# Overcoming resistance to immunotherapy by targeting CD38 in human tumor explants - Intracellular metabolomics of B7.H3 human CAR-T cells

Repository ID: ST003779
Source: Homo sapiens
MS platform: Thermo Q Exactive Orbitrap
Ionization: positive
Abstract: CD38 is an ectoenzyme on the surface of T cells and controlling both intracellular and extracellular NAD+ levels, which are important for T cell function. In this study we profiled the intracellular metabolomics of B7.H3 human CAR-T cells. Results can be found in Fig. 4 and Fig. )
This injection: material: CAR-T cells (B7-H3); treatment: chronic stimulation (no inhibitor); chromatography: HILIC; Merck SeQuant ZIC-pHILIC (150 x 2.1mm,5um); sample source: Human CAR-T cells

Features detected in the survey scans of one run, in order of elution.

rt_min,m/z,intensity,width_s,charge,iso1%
7.09,186.124,4.2e5,19,-,-
7.09,357.141,4.1e5,8,-,-
7.09,422.168,4.0e5,9,-,-
7.09,262.092,3.8e5,113,-,-
7.09,327.130,3.8e5,8,-,-
7.09,338.099,3.7e5,9,-,-
7.09,268.093,3.7e5,6,-,-
7.09,328.114,3.7e5,16,-,-
7.09,310.104,3.6e5,7,-,-
7.09,244.082,3.4e5,9,-,-
7.09,298.104,3.3e5,9,-,-
7.09,158.045,3.3e5,7,-,-
7.09,368.109,3.2e5,9,-,-
7.09,255.062,2.9e5,9,-,-
7.09,359.109,2.9e5,10,-,-
7.09,113.035,2.8e5,10,-,-
7.09,355.125,2.7e5,10,-,-
7.09,339.107,2.7e5,5,-,-
7.09,297.108,2.7e5,15,-,-
7.09,314.099,2.6e5,8,-,-
7.09,267.109,2.5e5,7,-,-
7.09,311.088,2.5e5,5,-,-
7.09,307.114,2.5e5,15,-,-
7.09,379.062,2.4e5,6,-,-
7.09,300.119,2.3e5,52,-,-
7.11,339.130,1.9e6,28,1,17
7.11,353.119,1.7e6,7,-,-
7.11,195.077,1.3e6,16,-,-
7.11,391.088,1.1e6,7,1,26
7.11,238.083,9.3e5,10,-,-
7.11,375.103,7.0e5,7,-,-
7.11,244.129,5.1e5,15,-,-
7.11,121.040,5.0e5,7,-,-
7.11,248.077,4.9e5,12,-,-
7.11,227.067,4.9e5,12,-,-
7.11,303.119,4.4e5,7,-,-
7.11,258.061,4.3e5,8,-,-
7.11,341.098,4.1e5,14,-,-
7.11,258.074,4.0e5,7,-,-
7.11,260.124,3.8e5,19,-,-
7.11,401.072,3.5e5,7,-,-
7.11,197.056,3.4e5,7,-,-
7.11,271.092,3.0e5,30,-,-
7.11,213.033,2.9e5,7,-,-
7.11,328.103,2.6e5,12,-,-
7.11,290.087,2.6e5,13,-,-
7.11,362.232,2.5e5,9,-,-
7.11,309.120,2.4e5,13,-,-
7.11,346.125,2.4e5,8,-,-
7.13,123.097,1.7e6,12,-,-
7.13,328.078,7.3e5,7,-,-
7.13,296.149,5.5e5,8,-,-
7.13,194.066,5.0e5,7,-,-
7.13,233.066,4.9e5,10,-,-
7.13,155.045,4.3e5,10,-,-
7.13,206.066,4.2e5,9,-,-
7.13,310.067,3.6e5,12,-,-
7.13,279.098,3.6e5,9,-,-
7.13,332.079,3.6e5,10,-,-
7.13,203.122,3.4e5,27,-,-
7.13,363.130,3.1e5,12,-,-
7.13,447.137,2.7e5,5,-,-
7.13,229.119,2.6e5,10,-,-
7.13,320.088,2.5e5,12,-,-
7.15,292.114,2.0e6,10,1,15
7.15,244.094,1.4e6,16,-,-
7.15,110.072,6.6e5,28,-,-
7.15,171.040,5.4e5,8,-,-
7.15,206.090,5.3e5,14,-,-
7.15,179.043,4.9e5,7,-,-
7.15,158.058,3.9e5,8,-,-
7.15,188.103,3.7e5,14,-,-
7.15,76.088,3.6e5,9,-,-
7.15,290.135,3.2e5,13,-,-
7.15,294.082,3.1e5,15,-,-
7.15,278.114,2.8e5,35,-,-
7.17,282.084,7.1e5,10,-,-
7.17,203.067,7.0e5,10,-,-
7.17,236.116,2.8e5,8,-,-
7.19,325.065,1.2e6,12,-,-
7.19,297.120,9.6e5,13,-,-
7.19,152.057,8.1e5,13,-,-
7.19,120.061,8.0e5,6,-,-
7.19,233.113,4.3e5,20,-,-
7.19,299.119,3.6e5,13,-,-
7.19,165.127,3.0e5,9,-,-
7.21,260.113,2.0e6,12,1,10
7.21,217.082,1.8e6,12,-,-
7.21,113.071,1.0e6,20,-,-
7.21,205.082,9.8e5,10,-,-
7.21,187.072,9.2e5,17,-,-
7.21,122.072,7.4e5,13,-,-
7.21,133.061,6.7e5,12,-,-
7.21,358.198,5.4e5,12,-,-
7.21,306.082,3.5e5,18,-,-
7.21,120.101,3.2e5,14,-,-
7.21,207.063,3.1e5,9,-,-
7.23,183.077,1.1e6,25,-,-
7.23,103.058,6.7e5,17,-,-
7.23,284.099,6.0e5,13,-,-
7.23,226.083,3.6e5,20,-,-
7.25,120.072,5.3e5,13,-,-
7.25,182.057,4.1e5,7,-,-
7.27,85.029,1.6e6,14,-,-
7.27,128.034,6.3e5,14,-,-
7.27,156.102,6.0e5,17,-,-
7.27,165.114,5.3e5,15,-,-
7.27,198.043,5.0e5,13,-,-
7.27,177.066,3.6e5,16,-,-
7.27,284.088,3.0e5,21,-,-
7.27,223.043,2.8e5,12,-,-
7.29,73.076,1.6e6,5,-,-
7.29,112.087,1.5e6,5,-,-
7.29,221.114,1.1e6,5,-,-
7.29,224.040,1.1e6,15,-,-
7.29,154.098,7.9e5,40,-,-
7.29,137.083,7.7e5,6,-,-
7.29,161.092,6.3e5,12,-,-
7.29,98.071,5.7e5,6,-,-
7.29,138.067,5.1e5,16,-,-
7.29,101.071,4.9e5,14,-,-
7.29,151.098,4.4e5,7,-,-
7.29,126.103,4.3e5,6,-,-
7.29,97.076,4.1e5,7,-,-
7.29,146.062,3.9e5,13,-,-
7.29,269.125,3.8e5,25,-,-
7.29,163.098,3.8e5,14,-,-
7.29,149.083,3.1e5,8,-,-
7.29,128.082,2.9e5,20,-,-
7.29,247.110,2.5e5,10,-,-
7.29,308.124,2.5e5,19,-,-
7.31,90.055,1.8e6,15,-,-
7.31,122.079,1.4e6,13,-,-
7.31,194.085,1.3e6,97,-,-
7.31,158.093,1.2e6,23,-,-
7.31,116.066,1.1e6,13,-,-
7.31,122.078,7.7e5,10,-,-
7.31,116.064,5.1e5,8,-,-
7.31,187.144,3.6e5,201,-,-
7.31,288.119,2.7e5,15,-,-
7.31,86.097,2.6e5,89,-,-
7.31,72.045,2.4e5,17,-,-
7.31,248.124,2.4e5,20,-,-
7.33,122.089,2.2e6,14,-,-
7.33,116.075,1.7e6,15,-,-
7.33,120.062,9.7e5,9,-,-
7.33,333.173,6.0e5,16,-,-
7.33,250.119,4.0e5,27,-,-
7.33,290.269,2.8e5,16,-,-
7.33,116.084,2.7e5,13,-,-
7.33,203.220,2.4e5,88,-,-
7.35,116.067,1.7e6,14,-,-
7.35,122.091,6.9e5,14,-,-
7.36,163.111,8.0e5,13,-,-
7.36,160.097,6.7e5,16,-,-
7.36,230.086,6.5e5,12,-,-
7.36,180.077,2.5e5,36,-,-
7.36,198.077,2.5e5,42,-,-
7.38,157.098,5.0e5,17,-,-
7.38,142.134,4.7e5,41,-,-
7.38,327.159,4.4e5,14,-,-
7.38,183.040,3.5e5,14,-,-
7.38,294.133,3.0e5,15,-,-
7.38,161.056,2.8e5,8,-,-
7.40,121.088,2.3e6,13,1,14
7.40,74.072,4.5e5,9,-,-
7.40,290.135,2.5e5,9,-,-
7.42,241.155,2.2e6,17,1,15
7.42,122.120,8.0e5,10,-,-
7.42,208.075,7.3e5,12,-,-
7.42,203.139,6.8e5,13,-,-
7.42,116.103,5.9e5,9,-,-
7.42,378.154,5.4e5,12,-,-
7.42,257.149,3.2e5,21,-,-
7.42,296.149,3.1e5,13,-,-
7.42,120.078,2.5e5,14,-,-
7.44,372.140,5.2e5,10,-,-
7.44,116.077,5.2e5,16,-,-
7.48,351.067,2.5e5,12,-,-
7.50,211.072,2.0e6,16,-,-
7.50,184.061,1.8e6,15,1,10
7.50,384.154,1.5e6,9,-,-
7.50,378.140,1.0e6,10,-,-
7.50,189.124,3.6e5,19,-,-
7.50,324.093,3.3e5,13,-,-
7.50,253.046,3.2e5,14,-,-
7.50,193.061,2.4e5,28,-,-
7.52,256.082,2.2e6,15,-,-
7.52,278.077,1.4e6,22,1,21
7.52,187.225,9.4e5,95,-,-
7.52,255.985,9.3e5,9,-,-
7.52,269.074,8.1e5,15,-,-
7.52,366.054,4.8e5,19,-,-
7.52,203.067,4.6e5,17,-,-
7.52,168.113,3.2e5,17,-,-
7.52,256.199,3.1e5,12,-,-
7.52,248.090,2.5e5,14,-,-
7.54,382.135,8.2e5,16,-,-
7.54,167.106,7.3e5,15,-,-
7.54,256.071,6.8e5,9,-,-
